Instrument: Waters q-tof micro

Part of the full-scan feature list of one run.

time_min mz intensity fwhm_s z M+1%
5.83 337.276 1.9e3 2 - -
5.83 789.686 1.6e3 1 - -
5.83 874.685 4.8e3 2 1 71
5.83 849.688 2.1e3 3 - -
5.83 698.259 3.6e3 2 1 53
5.84 782.605 8.5e3 3 1 46
5.84 686.517 1.8e3 3 1 56
5.84 661.500 1.7e3 2 1 27
5.84 907.654 1.6e3 3 - -
5.84 670.551 2.3e3 2 1 36
5.85 839.694 2.9e3 1 - -
5.85 665.582 1.8e3 2 - -
5.85 846.673 1.8e3 1 - -
5.85 852.688 4.5e3 1 - -
5.85 806.607 2.2e3 3 1 40
5.85 876.659 4.5e3 1 - -
5.85 758.606 2.3e3 5 - -
5.85 665.633 1.5e3 3 1 60
5.85 634.617 1.4e3 4 - -
5.86 809.652 6.6e3 2 1 74
5.86 846.684 2.2e3 2 - -
5.86 664.630 2.9e3 3 1 48
5.86 709.514 1.8e3 6 - -
5.86 852.674 6.1e3 2 1 62
5.86 876.646 2.8e3 3 - -
5.86 806.596 1.5e3 2 - -
5.87 877.652 2.7e3 3 - -
5.87 894.696 1.2e4 7 1 59
5.87 872.629 2.6e3 2 - -
5.89 762.637 8.7e3 3 1 43
5.89 690.649 8.6e3 2 1 60
5.89 808.657 4.3e3 2 - -
5.89 719.704 1.9e3 3 1 55
5.89 649.625 1.5e3 2 - -
5.89 916.684 1.4e3 3 - -
5.89 708.510 3.5e3 17 - -
5.89 672.607 1.6e3 3 - -
5.89 690.652 8.8e3 4 1 58
5.89 389.306 2.5e3 3 1 42
5.89 786.612 2.0e3 3 - -
5.90 631.613 2.1e3 3 - -
5.90 830.665 3.1e3 3 - -
5.91 652.636 1.1e4 2 1 51
5.91 822.600 3.3e3 3 1 60
5.91 186.222 1.6e3 11 - -
5.91 632.540 9.0e3 3 1 49
5.91 898.672 2.9e3 3 1 48
5.91 785.613 1.4e3 4 - -
5.92 770.601 1.6e3 1 - -
5.92 996.741 1.4e3 2 1 69
5.92 808.617 2.5e3 3 1 47
5.92 815.675 2.3e3 2 - -
5.92 794.595 1.4e3 4 - -
5.92 746.603 1.4e3 3 - -
5.92 804.583 2.7e3 3 - -
5.92 647.558 2.5e3 3 1 46
5.92 794.612 2.3e3 2 1 59
5.92 870.708 2.2e3 2 - -
5.92 892.678 1.5e3 2 1 67
5.93 669.538 6.1e3 4 1 46
5.93 685.517 4.1e3 3 - -
5.93 678.652 9.8e3 3 1 55
5.93 827.638 4.4e3 3 - -
5.93 659.556 3.4e3 2 1 43
5.93 791.570 2.2e3 3 - -
5.93 744.589 2.2e3 4 1 40
5.94 664.590 9.5e3 3 1 42
5.94 631.621 4.2e3 2 1 33
5.94 892.670 1.6e3 1 - -
5.94 665.637 1.5e3 3 - -
5.94 868.738 5.7e3 2 - -
5.94 870.684 3.1e3 2 - -
5.94 900.655 2.1e3 2 1 57
5.94 686.518 2.1e3 3 - -
5.94 854.702 4.4e3 1 - -
5.94 796.584 2.8e3 4 1 59
5.94 896.702 1.9e3 2 - -
5.94 855.725 1.9e3 2 - -
5.94 692.614 1.9e3 2 1 45
5.94 840.578 1.7e3 3 - -
5.94 891.661 1.4e3 3 - -
5.95 826.636 8.1e3 3 - -
5.95 869.731 4.7e3 3 - -
5.95 770.572 4.5e3 3 1 48
5.95 607.564 2.2e3 3 1 47
5.95 874.664 2.1e3 2 1 71
5.95 791.555 1.8e3 4 1 66
5.95 633.571 1.6e3 4 - -
5.95 690.600 2.1e3 2 - -
5.95 761.597 1.8e3 1 - -
5.95 695.549 3.0e3 2 - -
5.95 677.547 2.0e3 2 1 67
5.95 655.568 1.7e3 3 1 54
5.96 804.647 2.4e3 3 - -
5.96 858.674 1.9e3 2 - -
5.96 709.517 1.8e3 10 - -
5.96 906.688 1.8e3 3 1 59
5.96 679.569 1.4e3 2 - -
5.96 632.532 2.5e3 2 - -
5.96 652.586 1.4e3 2 1 56
5.97 920.709 3.6e3 4 1 50
5.97 647.500 3.1e3 3 1 51
5.97 657.538 1.4e3 3 - -
5.98 631.528 4.6e3 4 - -
5.98 838.682 2.5e3 3 - -
5.98 843.706 2.1e3 3 - -
5.98 669.526 4.4e3 2 - -
5.98 694.613 2.7e3 3 1 40
5.98 626.571 2.1e3 4 - -
5.99 822.623 1.2e4 3 1 51
5.99 653.550 5.3e3 3 1 42
5.99 801.634 5.1e3 1 - -
5.99 852.671 4.0e3 3 - -
5.99 842.714 3.2e3 2 - -
5.99 654.608 2.5e3 2 - -
5.99 857.683 6.5e3 3 1 34
5.99 800.608 3.7e3 3 - -
5.99 604.606 3.2e3 3 1 40
5.99 837.684 2.9e3 3 - -
5.99 809.649 2.0e3 2 - -
5.99 389.305 1.4e3 2 - -
5.99 788.637 1.4e3 2 - -
5.99 826.656 7.2e3 3 - -
5.99 631.561 5.0e3 3 1 51
5.99 782.597 1.6e3 2 - -
5.99 632.576 1.6e3 3 - -
5.99 879.685 1.4e3 1 - -
6.00 830.665 1.0e4 3 1 50
6.00 850.665 4.6e3 3 - -
6.00 827.673 3.9e3 2 - -
6.00 746.604 1.8e3 3 - -
6.00 721.542 1.4e3 1 - -
6.00 856.680 1.1e4 3 - -
6.00 833.242 1.9e3 2 1 78
6.00 840.689 1.4e3 1 1 56
6.00 690.651 4.7e3 3 1 49
6.00 882.696 2.5e3 3 1 47
6.00 809.627 2.3e3 2 - -
6.01 685.573 1.1e4 3 - -
6.01 851.668 2.6e3 3 - -
6.01 800.647 1.0e4 5 1 59
6.01 832.241 1.7e3 3 - -
6.01 869.686 1.5e3 1 - -
6.02 775.598 1.8e3 2 - -
6.02 622.615 6.2e3 5 1 40
6.02 746.592 1.5e3 3 - -
6.02 944.711 5.7e3 3 1 74
6.02 691.615 2.1e3 1 - -
6.03 822.664 4.6e3 1 - -
6.03 972.740 2.4e3 2 - -
6.03 660.567 2.3e3 3 1 41
6.03 823.681 2.1e3 1 - -
6.03 774.627 6.7e3 2 1 35
6.03 695.560 6.2e3 3 1 51
6.03 644.595 5.3e3 3 1 38
6.03 680.666 1.9e3 3 - -
6.04 711.533 7.3e3 2 1 39
6.04 827.693 4.1e3 3 - -
6.04 690.607 4.6e3 3 - -
6.04 789.683 2.8e3 3 1 49
6.04 658.555 4.7e3 3 - -
6.06 642.581 8.2e3 3 1 47
6.06 620.598 4.6e3 3 1 41
6.06 666.639 4.6e3 2 1 51
6.06 704.594 2.2e3 3 - -
6.06 226.952 1.5e3 8 - -
6.06 878.701 1.1e4 3 1 63
6.06 602.589 6.9e3 3 1 38
6.06 920.709 4.2e3 4 1 63
6.06 615.579 1.9e3 3 - -
6.06 593.598 7.6e3 3 1 41
6.06 688.623 4.1e3 2 - -
6.06 651.649 3.3e3 4 1 45
6.06 722.510 1.8e3 8 1 42
6.06 687.585 1.6e3 2 - -
6.07 686.520 2.2e3 2 - -
6.07 827.643 1.7e3 2 - -
6.07 594.597 2.2e3 2 1 33
6.08 874.668 3.1e3 3 1 60
6.08 596.598 5.5e3 2 1 38
6.08 918.695 5.5e3 3 1 62
6.08 669.545 4.1e3 2 1 42
6.08 685.517 3.6e3 3 - -
6.08 722.510 1.9e3 10 - -
6.08 341.306 1.5e3 2 - -
6.08 665.588 1.4e3 3 - -
6.09 710.386 3.8e3 7 - -
6.09 664.588 3.5e3 3 1 47
6.09 848.693 2.5e3 2 1 64
6.09 712.379 1.9e3 1 - -
6.09 675.574 1.5e3 2 - -
6.09 856.693 2.5e3 1 - -
6.09 879.695 2.0e3 1 - -
6.09 777.417 1.9e3 7 - -
6.09 678.651 5.4e3 4 1 54
6.09 777.433 1.7e3 2 - -
6.10 834.676 4.5e3 3 1 82
6.10 825.691 1.7e3 2 - -
6.10 812.699 9.4e3 2 1 52
6.10 894.693 3.9e3 3 1 62
6.10 834.633 2.3e3 3 - -
6.10 844.655 2.1e3 3 - -
6.10 851.680 1.5e3 1 - -
6.11 798.636 5.5e3 3 - -
6.11 814.629 3.6e3 2 1 65
6.11 660.625 2.3e3 3 1 51
6.11 683.611 1.6e3 4 1 32
6.11 825.654 3.0e3 5 - -
6.11 761.587 1.7e3 6 1 58
6.11 824.662 8.6e3 2 - -
6.11 642.618 4.2e3 3 1 54
6.11 784.623 2.6e3 9 1 42
6.11 695.539 1.9e3 3 - -
6.12 698.586 2.7e3 3 1 53
6.12 718.682 1.9e3 3 - -
6.12 706.682 4.0e3 3 1 61
6.12 791.566 1.9e3 6 - -
6.13 686.587 6.1e3 3 1 39
6.13 721.508 3.8e3 20 - -
6.13 890.701 1.7e3 2 1 51
6.13 830.601 1.5e3 1 1 34
6.13 670.611 8.4e3 3 1 44
6.13 808.622 6.8e3 3 1 64
6.13 609.601 1.6e3 2 - -
6.14 590.588 8.0e3 3 1 44
6.14 846.665 1.5e3 1 - -
6.14 630.579 8.3e3 3 1 50
6.14 709.381 8.2e3 7 - -
6.14 666.649 4.0e3 3 1 58
6.14 786.682 3.1e3 3 - -
6.14 808.671 2.1e3 2 - -
6.14 642.607 1.4e3 1 - -
6.15 750.407 8.5e3 7 1 54
6.15 711.380 4.6e3 7 - -
6.15 608.596 3.4e3 2 - -
6.15 709.514 2.0e3 2 - -
6.15 789.613 1.5e3 2 - -
6.15 581.551 6.6e3 3 1 43
6.15 563.540 8.0e3 4 - -
6.15 759.609 4.1e3 4 - -
6.15 784.608 1.4e3 2 - -
6.16 617.607 4.6e3 2 - -
6.16 1158.046 1.4e3 1 - -
6.16 946.726 4.5e3 3 1 69
6.16 620.513 3.4e3 4 1 46
6.16 708.509 3.2e3 8 - -
6.16 753.413 2.5e3 8 - -
6.16 1048.773 1.9e3 3 1 79
6.16 712.383 1.8e3 5 - -
6.16 629.548 1.7e3 3 - -
6.16 367.325 1.4e3 1 - -
6.16 758.606 8.2e3 5 - -
6.16 564.544 3.8e3 3 1 24
6.16 631.569 3.3e3 4 - -
6.17 788.616 2.9e3 6 - -
6.17 892.690 1.9e3 1 - -
6.17 772.656 1.6e3 2 1 38
6.17 593.491 4.4e3 2 - -
6.18 555.535 6.9e3 2 1 40
6.18 644.595 2.7e3 2 - -
6.18 760.577 2.3e3 1 - -
6.18 876.668 1.5e3 2 - -
6.18 622.614 2.8e3 3 - -
6.18 1132.043 1.9e3 2 - -
6.18 810.634 1.3e3 2 - -
6.18 878.664 2.3e3 3 - -
6.18 831.701 1.7e3 1 - -
6.19 687.533 7.3e3 4 - -
6.19 732.584 3.3e3 2 - -
6.19 689.537 2.0e3 3 - -
6.19 1200.080 1.6e3 2 - -
6.19 671.560 1.2e4 3 - -
6.19 666.604 6.8e3 4 1 53
6.19 367.321 4.8e3 3 1 29
6.19 761.597 1.6e3 2 - -
6.19 607.555 1.4e3 3 - -
6.19 876.651 4.9e3 3 1 57
6.19 830.702 3.7e3 4 1 60
6.19 853.694 2.0e3 4 - -
6.20 668.618 4.9e3 4 - -
6.20 688.537 3.9e3 4 - -
6.20 338.342 2.6e3 26 1 27
6.20 934.649 1.9e3 2 1 55
6.20 841.634 1.8e3 1 1 55
6.20 882.628 1.5e3 5 - -
6.20 866.662 1.2e4 4 1 54
6.20 822.663 2.0e3 2 1 32
6.20 902.734 1.9e3 3 1 60
6.20 909.652 1.6e3 1 - -
6.21 780.671 5.4e3 3 - -
6.21 836.638 2.7e3 2 - -
6.21 960.665 2.1e3 3 1 56
6.21 669.611 1.6e3 3 - -
6.21 798.680 1.1e4 3 1 50
6.21 605.550 1.0e4 4 1 46
6.21 339.290 8.7e3 4 1 21
6.21 632.633 5.4e3 2 1 39
6.21 688.525 2.3e3 2 - -
6.21 928.750 2.1e3 3 - -
6.21 654.614 1.6e3 3 - -
6.21 690.684 1.4e3 2 - -
6.21 579.535 1.1e4 3 1 36
6.21 614.572 1.0e4 2 1 45
6.21 760.620 4.5e3 3 - -
6.21 623.560 4.4e3 3 1 40
6.21 616.592 2.2e3 3 - -
6.21 669.619 2.1e3 2 - -
6.21 852.652 1.7e3 2 - -
6.21 597.545 1.7e3 3 - -
6.21 698.585 1.7e3 2 - -
6.23 760.604 5.4e3 5 - -
6.23 918.694 2.5e3 4 - -
6.23 670.611 6.8e3 2 1 51
6.23 686.588 2.9e3 2 1 24
6.23 706.682 2.0e3 2 1 54
6.23 916.676 1.8e3 3 1 63
6.24 658.607 2.3e3 1 - -
6.24 1074.792 3.1e3 3 1 86
6.24 772.276 3.1e3 1 1 64
6.24 636.628 4.7e3 4 1 58
6.24 977.617 2.0e3 3 - -
6.24 926.608 1.7e3 1 - -
6.25 734.604 2.2e3 2 1 39
6.25 1044.608 1.5e3 3 - -
6.25 841.146 1.1e4 3 1 17
6.25 184.073 3.7e3 3 - -
6.26 974.750 8.0e3 2 1 61
6.26 976.620 4.8e3 2 - -
6.26 819.346 2.1e3 1 1 51
6.26 761.604 1.6e3 1 - -
6.26 819.508 1.5e3 2 - -
6.27 925.617 4.2e3 3 1 53
6.27 996.735 2.4e3 3 1 62
6.27 819.582 1.5e3 3 - -
6.27 924.606 3.6e3 3 - -
6.28 428.809 1.4e3 3 - -
6.28 854.697 6.1e3 4 1 52
6.28 656.588 2.3e3 3 1 54
6.28 616.598 2.7e3 3 1 38
6.28 634.617 1.8e3 3 1 54
6.28 810.632 1.6e3 2 1 58
6.29 879.681 2.2e3 2 - -
6.29 866.689 2.9e3 2 1 65
6.29 829.648 2.2e3 1 - -
6.30 837.682 5.3e3 3 1 61
6.30 760.586 2.5e3 11 - -
6.30 876.688 1.5e3 1 - -
6.30 923.732 1.7e3 5 - -
6.31 1024.773 5.0e3 2 1 75
6.31 738.600 3.4e3 3 1 52
6.31 264.269 1.4e3 3 - -
6.31 688.588 8.6e3 4 1 29
6.31 630.881 2.9e3 1 - -
6.31 631.023 2.1e3 1 - -
6.31 630.845 2.1e3 1 - -
6.31 858.692 1.5e3 3 - -
6.32 612.609 1.2e4 2 1 49
6.32 842.669 1.8e3 2 - -
6.32 732.574 1.7e3 2 - -
6.32 810.681 1.6e3 2 1 40
6.32 851.637 1.6e3 3 - -
6.32 674.638 8.8e3 2 1 43
6.32 709.686 2.0e3 2 - -
6.32 880.696 1.8e3 3 - -
6.32 878.667 7.1e3 3 1 54
6.32 790.668 5.2e3 3 1 50
6.32 721.717 5.1e3 3 1 54
6.33 656.634 9.6e3 3 1 48
6.33 946.728 1.4e3 2 - -
6.33 708.688 1.0e4 4 - -
6.33 854.666 3.8e3 4 1 41
6.33 696.626 3.0e3 4 - -
6.33 850.629 2.0e3 3 - -
6.34 974.757 8.5e3 7 1 62
6.34 904.708 1.8e3 3 1 72
6.34 732.696 1.6e3 3 1 47
6.34 948.742 5.8e3 4 1 63
6.34 904.720 1.9e3 1 1 66
6.34 874.628 1.6e3 2 - -
6.34 697.631 1.9e3 4 - -
6.35 920.709 1.5e3 3 1 44
6.35 896.699 1.7e3 1 - -
6.35 906.259 1.4e3 3 - -
6.35 695.706 2.4e3 1 - -
6.36 695.699 2.5e3 2 1 57
6.36 1076.803 1.9e3 3 1 76
6.36 713.588 1.4e3 3 - -
6.36 922.727 4.0e3 4 1 65
6.36 721.506 2.6e3 3 - -
6.37 666.650 9.1e3 3 1 48
6.37 880.715 6.6e3 2 1 59
6.37 838.710 4.4e3 3 1 50
6.37 586.594 3.1e3 2 - -
6.37 860.690 2.1e3 4 1 70
6.37 791.563 1.4e3 1 - -
6.38 1050.791 6.4e3 3 1 65
6.38 860.696 2.4e3 2 1 61
6.38 693.670 3.2e3 3 - -
6.38 712.594 1.9e3 2 - -
6.38 824.612 2.2e3 2 - -
